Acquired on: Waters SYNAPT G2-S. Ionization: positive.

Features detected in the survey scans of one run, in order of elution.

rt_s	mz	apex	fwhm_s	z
346	618.271	3.1e3	7	1
346	324.146	3.1e3	11	1
346	306.851	2.6e3	26	-
346	640.254	2.6e3	6	-
346	443.160	1.3e3	11	2
346	113.964	1.1e3	41	-
346	225.159	1.1e3	10	-
346	136.922	1.1e3	41	-
346	318.218	9.3e2	7	-
346	439.218	9.1e2	10	-
346	553.255	8.2e2	11	-
346	245.128	8.1e2	13	-
346	421.175	6.9e2	11	-
346	413.265	6.0e2	8	-
346	491.206	6.0e2	6	-
347	384.114	6.8e3	6	1
347	252.072	2.6e3	6	-
347	447.208	1.7e3	19	-
347	398.151	1.2e3	11	-
347	563.261	9.3e2	17	-
347	188.107	8.3e2	6	-
347	522.075	7.0e2	14	-
347	406.096	6.8e2	6	-
347	496.202	6.7e2	12	-
347	630.505	5.7e2	10	-
347	253.165	5.2e2	12	-
348	279.093	8.0e3	147	-
348	334.139	5.3e3	7	1
348	317.112	2.4e3	8	-
348	356.121	1.9e3	7	-
348	564.249	1.7e3	7	-
348	431.153	1.5e3	4	-
348	490.213	1.2e3	14	-
348	423.190	9.0e2	10	-
348	330.167	7.8e2	14	-
348	407.193	7.7e2	10	-
348	349.142	6.8e2	11	-
348	412.182	6.5e2	12	-
348	161.971	5.8e2	25	-
349	195.113	2.3e3	10	-
349	338.133	1.7e3	17	-
349	396.121	1.2e3	10	-
349	366.127	7.9e2	10	-
349	390.188	7.8e2	21	-
349	130.086	5.9e2	13	-
349	458.253	5.8e2	9	-
349	382.169	5.0e2	9	-
350	402.126	4.2e3	14	1
350	366.176	3.5e3	7	-
350	336.144	2.0e3	6	1
350	635.221	1.5e3	6	-
350	373.687	1.3e3	5	-
350	570.297	1.2e3	6	-
350	177.948	1.1e3	38	-
350	483.123	1.1e3	6	-
350	569.254	9.5e2	25	-
350	326.142	9.3e2	9	-
350	429.194	8.1e2	5	-
350	428.693	7.9e2	4	-
350	388.158	7.6e2	6	-
350	474.293	7.1e2	9	-
350	480.231	6.6e2	9	-
350	573.285	6.2e2	10	-
350	542.254	5.4e2	4	-
351	352.148	2.8e3	8	-
351	267.133	2.5e3	6	-
351	280.096	1.8e3	50	-
351	427.183	1.4e3	28	-
351	296.161	9.8e2	12	-
351	534.240	9.3e2	8	-
351	389.203	8.7e2	9	-
351	624.227	7.1e2	7	-
351	195.959	6.0e2	19	-
352	397.169	5.3e3	11	-
352	499.748	5.2e3	5	2
352	455.174	5.0e3	17	-
352	500.246	3.5e3	9	-
352	393.222	3.1e3	21	-
352	333.502	1.9e3	5	3
352	391.710	1.8e3	4	-
352	510.737	1.6e3	6	-
352	442.237	1.4e3	7	-
352	289.116	1.3e3	7	-
352	327.498	1.0e3	4	-
352	477.222	8.4e2	11	-
352	477.154	7.5e2	16	-
352	485.187	6.9e2	7	-
352	376.821	6.8e2	21	-
352	306.180	5.7e2	7	-
352	551.273	5.6e2	6	-
353	302.195	2.5e3	5	-
353	211.108	2.0e3	8	-
353	322.177	1.1e3	8	-
353	531.275	7.9e2	19	-
353	414.776	5.0e2	18	-
354	430.171	1.8e3	5	-
354	374.134	1.5e3	10	-
354	517.258	1.0e3	4	-
354	398.165	1.0e3	10	-
354	457.242	1.0e3	7	-
354	448.210	9.8e2	14	-
354	798.309	7.6e2	5	-
354	524.236	5.7e2	8	-
354	367.185	5.7e2	9	-
355	235.107	2.7e3	6	-
355	435.211	2.5e3	10	-
355	263.102	2.2e3	6	-
355	246.076	1.5e3	8	-
355	401.203	1.3e3	6	-
355	200.071	1.2e3	7	-
355	358.195	1.0e3	7	-
355	338.173	9.4e2	12	-
355	175.087	9.2e2	6	-
355	221.093	8.5e2	4	-
355	416.712	8.4e2	11	-
355	176.091	8.1e2	7	-
355	486.247	6.8e2	8	-
355	193.929	6.5e2	24	-
355	417.230	6.1e2	10	-
356	380.144	6.8e3	6	-
356	347.679	6.0e3	5	-
356	354.199	2.8e3	7	-
356	422.553	2.6e3	5	3
356	332.217	2.5e3	5	-
356	443.154	1.7e3	6	-
356	213.160	1.5e3	6	-
356	694.351	1.3e3	4	-
356	358.160	1.2e3	11	-
356	148.061	1.2e3	26	-
356	244.092	7.1e2	13	-
356	455.218	5.5e2	8	-
357	383.228	6.1e3	16	1
357	375.187	5.9e3	11	-
357	480.242	5.1e3	6	-
357	458.260	4.0e3	6	-
357	376.183	1.8e3	20	-
357	414.270	1.3e3	5	-
357	508.202	8.1e2	9	-
359	387.271	7.5e3	20	1
359	350.132	6.8e3	7	1
359	211.144	5.9e3	9	1
359	698.309	3.5e3	5	-
359	383.058	2.4e3	5	-
359	360.649	1.9e3	4	-
359	495.216	1.1e3	12	-
359	512.217	1.1e3	6	-
359	470.082	9.1e2	4	-
360	361.216	2.6e3	4	3
360	541.321	2.6e3	4	-
360	431.666	1.9e3	7	-
360	253.118	1.5e3	9	-
360	183.149	1.2e3	9	-
360	477.218	1.0e3	15	-
360	328.149	1.0e3	8	-
360	223.105	9.6e2	4	-
360	471.208	7.9e2	6	-
360	467.179	6.6e2	6	-
361	409.683	8.2e3	6	-
361	161.092	7.8e3	6	-
361	659.296	6.0e3	5	1
361	323.192	5.1e3	6	-
361	401.724	4.8e3	5	2
361	840.340	3.8e3	5	1
361	449.215	3.5e3	6	-
361	680.255	2.5e3	6	-
361	114.092	2.1e3	10	-
361	415.714	1.9e3	9	2
361	420.672	1.8e3	4	-
361	415.194	1.3e3	9	-
361	178.123	1.0e3	34	-
361	424.175	1.0e3	12	-
361	386.133	7.4e2	10	-
361	384.182	6.6e2	5	-
361	152.057	6.6e2	7	-
361	369.217	5.2e2	5	-
362	491.198	6.2e3	6	-
362	343.188	5.4e3	8	-
362	405.208	4.6e3	14	1
362	421.254	4.4e3	6	-
362	584.265	3.7e3	5	-
362	425.191	3.0e3	8	-
362	513.180	2.9e3	7	-
362	521.278	2.4e3	7	-
362	245.128	2.2e3	6	-
362	562.281	2.1e3	8	-
362	494.230	1.4e3	11	-
362	387.189	1.4e3	14	-
362	547.270	1.2e3	11	-
362	526.242	1.0e3	10	-
362	436.176	1.0e3	9	-
362	217.071	9.4e2	7	-
362	273.118	7.1e2	9	-
362	653.284	7.0e2	7	-
362	173.129	6.1e2	14	-
363	171.113	5.4e3	10	-
363	600.268	5.4e3	9	-
363	453.194	3.0e3	6	1
363	431.213	2.5e3	7	-
363	371.155	1.2e3	8	-
364	597.244	8.0e3	6	1
